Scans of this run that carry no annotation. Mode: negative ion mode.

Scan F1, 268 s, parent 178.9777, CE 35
# ProductMz, Int.
170.0894, 152
134.9876, 864
97.9607, 127
90.9978, 1000

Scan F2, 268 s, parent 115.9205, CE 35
# ProductMz, Int.
115.9203, 1000
104.0081, 535
99.9253, 642
65.8718, 588
56.3380, 482
53.3668, 510

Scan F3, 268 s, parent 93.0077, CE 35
# ProductMz, Int.
88.0728, 945
77.0730, 873
71.3796, 927
57.8044, 986
57.1210, 891
56.4224, 1000

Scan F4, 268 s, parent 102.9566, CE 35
# ProductMz, Int.
80.3582, 893
50.1638, 1000

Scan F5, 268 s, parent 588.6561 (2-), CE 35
# ProductMz, Int.
847.6269, 101
617.2389, 160
588.6570, 1000
403.9957, 112
402.9946, 382
384.9843, 189
296.8491, 107
158.9249, 251
111.0195, 124
78.9587, 542

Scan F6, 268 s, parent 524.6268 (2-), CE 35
# ProductMz, Int.
870.4030, 150
646.2596, 189
524.6272, 1000
402.9946, 448
272.9572, 232
189.0877, 583
173.5422, 420
158.9249, 397
128.0351, 729
78.9587, 742

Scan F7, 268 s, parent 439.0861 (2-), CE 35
# ProductMz, Int.
439.0848, 168
402.9953, 497
384.9840, 184
345.1306, 209
323.0280, 192
158.9251, 395
128.0350, 574
111.0195, 217
96.9690, 203
78.9587, 1000

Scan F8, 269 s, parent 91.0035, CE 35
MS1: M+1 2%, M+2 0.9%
# ProductMz, Int.
68.2274, 905
57.4644, 1000

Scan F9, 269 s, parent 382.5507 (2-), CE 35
# ProductMz, Int.
686.1408, 103
419.0438, 59
357.0890, 62
339.0781, 121
315.0232, 73
211.0010, 64
158.9251, 125
134.0469, 469
96.9694, 90
78.9588, 1000

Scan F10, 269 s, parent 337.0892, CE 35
# ProductMz, Int.
272.7037, 354
156.1505, 395
119.1252, 326
77.0513, 331
63.0187, 367
61.9879, 1000
52.0437, 312

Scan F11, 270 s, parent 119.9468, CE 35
# ProductMz, Int.
107.6373, 89
106.3691, 83
83.9084, 92
81.4568, 88
76.0214, 80
70.5135, 90
61.9881, 1000

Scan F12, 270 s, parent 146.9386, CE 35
# ProductMz, Int.
61.9881, 1000

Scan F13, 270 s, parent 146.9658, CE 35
# ProductMz, Int.
61.9881, 1000

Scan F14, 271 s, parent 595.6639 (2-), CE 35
# ProductMz, Int.
603.2631, 120
595.6633, 1000
442.1945, 100
402.9946, 261
384.9841, 140
323.0283, 76
272.9570, 138
158.9250, 235
111.0197, 101
78.9587, 395

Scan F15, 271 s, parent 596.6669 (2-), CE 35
# ProductMz, Int.
603.2629, 156
596.6659, 927
442.1947, 160
402.9947, 553
384.9843, 304
272.9568, 344
158.9250, 546
111.0197, 236
96.9694, 197
78.9587, 1000

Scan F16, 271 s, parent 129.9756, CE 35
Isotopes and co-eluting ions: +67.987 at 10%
# ProductMz, Int.
61.9881, 1000

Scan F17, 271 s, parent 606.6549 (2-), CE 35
# ProductMz, Int.
810.3134, 161
625.2457, 120
606.6541, 1000
424.9762, 170
402.9950, 550
384.9844, 145
272.9572, 210
158.9250, 257
111.0198, 160
78.9587, 680

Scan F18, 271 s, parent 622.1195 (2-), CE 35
# ProductMz, Int.
622.1215, 439
600.1220, 1000
571.0911, 418
564.5905, 332
456.9149, 566
413.9073, 329
402.9952, 751
341.1838, 372
111.0196, 453
78.9585, 687

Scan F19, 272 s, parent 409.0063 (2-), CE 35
# ProductMz, Int.
814.8203, 47
785.2548, 40
739.0546, 119
235.1760, 41
124.6752, 41
104.2261, 40
97.0800, 41
78.9587, 1000
68.9648, 49
61.9881, 47

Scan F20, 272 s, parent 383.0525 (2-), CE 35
# ProductMz, Int.
686.1416, 81
419.0445, 66
357.0880, 80
339.0785, 135
272.9570, 59
173.5550, 60
158.9252, 115
134.0469, 392
96.9692, 84
78.9588, 1000

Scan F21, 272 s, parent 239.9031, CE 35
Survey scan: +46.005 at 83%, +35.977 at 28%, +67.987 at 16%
# ProductMz, Int.
150.0223, 1000
150.0084, 995
149.9872, 877
149.9803, 973
76.9822, 756

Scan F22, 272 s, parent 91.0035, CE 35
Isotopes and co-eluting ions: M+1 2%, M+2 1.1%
# ProductMz, Int.
77.0501, 767
71.4821, 1000
65.1676, 716
63.9785, 690
62.3582, 676
62.2089, 731
61.1195, 739
58.3614, 732

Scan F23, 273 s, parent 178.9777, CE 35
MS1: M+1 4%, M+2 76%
# ProductMz, Int.
161.6142, 160
159.3790, 122
154.2727, 142
134.9876, 793
91.1980, 125
90.9979, 1000
78.5461, 127
68.6800, 118
59.4349, 154
53.3305, 121

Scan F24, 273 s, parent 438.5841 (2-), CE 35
# ProductMz, Int.
474.1741, 215
438.5836, 511
402.9945, 511
323.0283, 189
289.1045, 161
158.9254, 502
128.0350, 539
111.0196, 203
96.9692, 161
78.9588, 1000

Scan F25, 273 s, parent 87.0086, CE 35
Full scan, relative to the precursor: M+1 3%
# ProductMz, Int.
76.3984, 887
76.3757, 888
74.3683, 1000
69.6842, 932
66.9157, 802
63.8184, 928
60.4252, 925
50.3207, 837

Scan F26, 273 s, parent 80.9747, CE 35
# ProductMz, Int.
75.9014, 1000
50.6324, 694
50.0268, 703

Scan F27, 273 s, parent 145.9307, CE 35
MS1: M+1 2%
# ProductMz, Int.
113.8703, 234
96.0809, 219
85.0942, 235
74.9715, 195
61.9881, 1000
55.0595, 184

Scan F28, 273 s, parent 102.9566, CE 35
# ProductMz, Int.
97.1763, 1000
56.5977, 904
51.4470, 930

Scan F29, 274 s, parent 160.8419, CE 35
# ProductMz, Int.
160.8418, 1000
104.9859, 500
64.8957, 384
50.9093, 359

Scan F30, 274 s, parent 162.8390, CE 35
# ProductMz, Int.
162.8384, 1000
150.0080, 963
149.9862, 693
149.9791, 750
126.0909, 528
118.9922, 548
63.0340, 494
61.9880, 995

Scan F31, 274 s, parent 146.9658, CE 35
# ProductMz, Int.
61.9881, 1000

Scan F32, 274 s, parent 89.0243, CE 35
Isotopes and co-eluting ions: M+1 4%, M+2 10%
# ProductMz, Int.
89.0241, 1000
66.8937, 138
63.3168, 150
61.6819, 139
61.4320, 161
56.5959, 150
52.0878, 162
50.8579, 135
50.8129, 162

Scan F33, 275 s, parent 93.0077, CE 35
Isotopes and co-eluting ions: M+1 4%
# ProductMz, Int.
79.2713, 965
70.7574, 987
67.5131, 851
60.7610, 810
57.8368, 1000
54.5922, 779

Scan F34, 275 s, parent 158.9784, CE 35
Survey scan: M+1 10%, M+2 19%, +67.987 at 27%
# ProductMz, Int.
130.9832, 594
120.0787, 143
102.9883, 1000
97.0337, 130
86.9934, 123
68.9954, 246
65.8963, 136

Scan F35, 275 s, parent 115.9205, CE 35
# ProductMz, Int.
115.9204, 612
99.9252, 1000
85.9460, 484
63.9999, 473
53.9955, 423

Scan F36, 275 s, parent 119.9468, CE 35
# ProductMz, Int.
101.5407, 91
101.3755, 106
100.4810, 97
98.5770, 101
85.2440, 101
80.6481, 107
65.1836, 94
61.9881, 1000
52.6527, 115

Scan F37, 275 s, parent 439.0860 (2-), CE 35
# ProductMz, Int.
439.0835, 176
402.9942, 372
345.1299, 182
323.0285, 309
158.9249, 455
145.9302, 175
128.0349, 325
111.0196, 207
96.9692, 164
78.9587, 1000

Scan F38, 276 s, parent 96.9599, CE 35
# ProductMz, Int.
96.9598, 1000
79.9571, 439
78.9588, 789
63.0702, 77

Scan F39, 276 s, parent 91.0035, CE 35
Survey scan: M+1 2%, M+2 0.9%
# ProductMz, Int.
69.4787, 811
68.8348, 856
68.8327, 889
68.6225, 1000
61.7238, 839

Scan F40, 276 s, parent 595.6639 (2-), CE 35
# ProductMz, Int.
788.3321, 94
603.2628, 130
595.6633, 1000
442.1941, 104
402.9946, 291
384.9840, 136
272.9571, 166
158.9251, 221
111.0197, 111
78.9588, 427

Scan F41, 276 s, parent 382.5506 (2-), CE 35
# ProductMz, Int.
686.1420, 59
419.0460, 80
357.0898, 97
339.0786, 148
315.0230, 91
211.0010, 93
158.9249, 128
134.0468, 463
96.9692, 81
78.9588, 1000

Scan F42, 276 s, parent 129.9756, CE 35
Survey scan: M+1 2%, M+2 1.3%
# ProductMz, Int.
61.9881, 1000

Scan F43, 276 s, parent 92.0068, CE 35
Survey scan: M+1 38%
# ProductMz, Int.
89.6543, 806
82.6210, 791
79.6613, 911
52.7358, 1000

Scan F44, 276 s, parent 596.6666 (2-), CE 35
# ProductMz, Int.
596.6654, 949
403.9984, 146
402.9946, 603
384.9832, 291
323.0281, 167
272.9564, 342
158.9251, 603
111.0197, 233
96.9694, 210
78.9588, 1000

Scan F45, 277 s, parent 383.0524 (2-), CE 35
# ProductMz, Int.
686.1464, 81
357.0889, 57
339.0787, 147
315.0226, 48
174.9800, 67
173.5558, 78
158.9251, 111
134.0470, 485
96.9691, 90
78.9588, 1000

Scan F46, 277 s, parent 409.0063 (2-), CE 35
# ProductMz, Int.
739.0544, 80
617.2330, 83
391.9909, 75
389.4603, 60
173.5427, 72
127.4503, 60
78.9588, 1000
70.7864, 60
69.0672, 58
63.0540, 59

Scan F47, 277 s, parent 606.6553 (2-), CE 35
# ProductMz, Int.
606.6540, 1000
424.9756, 164
402.9951, 445
384.9825, 146
305.0184, 163
272.9563, 177
158.9249, 228
99.4062, 117
96.9694, 113
78.9587, 694

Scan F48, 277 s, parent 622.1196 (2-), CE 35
# ProductMz, Int.
622.1215, 634
600.6298, 639
564.5895, 600
456.9146, 1000
402.9958, 656
366.7376, 506
137.8051, 495
135.4972, 532
111.0195, 835
78.9586, 913

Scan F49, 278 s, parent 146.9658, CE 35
# ProductMz, Int.
61.9881, 1000

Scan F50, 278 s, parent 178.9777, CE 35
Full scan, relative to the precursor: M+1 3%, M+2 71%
# ProductMz, Int.
134.9875, 666
132.0155, 133
111.9930, 136
90.9979, 1000
68.8969, 148

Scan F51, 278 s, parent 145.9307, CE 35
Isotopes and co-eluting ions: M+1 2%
# ProductMz, Int.
109.9124, 267
100.9332, 292
95.1595, 247
83.5980, 251
77.2917, 230
68.6208, 221
66.4375, 239
63.5033, 234
61.9879, 1000
59.6471, 254

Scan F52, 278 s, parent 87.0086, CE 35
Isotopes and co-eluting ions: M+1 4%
# ProductMz, Int.
87.0083, 1000
79.8671, 826
65.4707, 829
61.9520, 928
52.3792, 897

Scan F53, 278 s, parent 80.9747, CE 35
# ProductMz, Int.
76.0787, 854
69.0202, 1000
69.0156, 794
68.9898, 896
67.9211, 983
65.9230, 874
65.9203, 749
63.0913, 874
61.8997, 732
59.0348, 791

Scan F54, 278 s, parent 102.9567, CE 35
# ProductMz, Int.
79.8047, 865
72.0484, 878
71.2586, 916
70.6335, 855
65.9297, 1000
53.1818, 800
51.4475, 787

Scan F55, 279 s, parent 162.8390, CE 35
# ProductMz, Int.
162.8389, 1000
148.3931, 472
118.9922, 814
84.4987, 450
74.2333, 431
52.6908, 362

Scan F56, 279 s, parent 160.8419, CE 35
# ProductMz, Int.
160.8417, 1000
132.9807, 367
104.9859, 506
51.0493, 353

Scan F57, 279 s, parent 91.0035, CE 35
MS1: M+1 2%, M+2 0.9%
# ProductMz, Int.
82.0676, 1000
59.9956, 750
58.8006, 800
57.0660, 763

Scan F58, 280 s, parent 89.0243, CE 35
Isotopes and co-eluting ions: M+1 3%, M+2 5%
# ProductMz, Int.
89.0241, 1000
83.6616, 182
80.4060, 173
79.1702, 172
65.1732, 151
55.1960, 186

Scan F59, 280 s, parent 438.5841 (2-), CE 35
# ProductMz, Int.
438.5836, 533
402.9949, 605
323.0284, 272
289.1035, 217
160.0610, 163
158.9250, 363
128.0348, 464
111.0196, 286
96.9691, 241
78.9588, 1000

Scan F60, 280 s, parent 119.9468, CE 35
# ProductMz, Int.
117.7561, 86
91.1573, 92
82.2180, 104
62.9996, 113
61.9881, 1000
60.2905, 100
56.2625, 94
55.3862, 106
51.2264, 113
51.0557, 106

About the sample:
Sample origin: Vibrio cholerae
Instrument: Thermo Fusion Orbitrap
Sample: strain: N16961 background; method: rp neg; material: bacterial cells; factor: mutanat; sample source: Bacterial origin
Dataset: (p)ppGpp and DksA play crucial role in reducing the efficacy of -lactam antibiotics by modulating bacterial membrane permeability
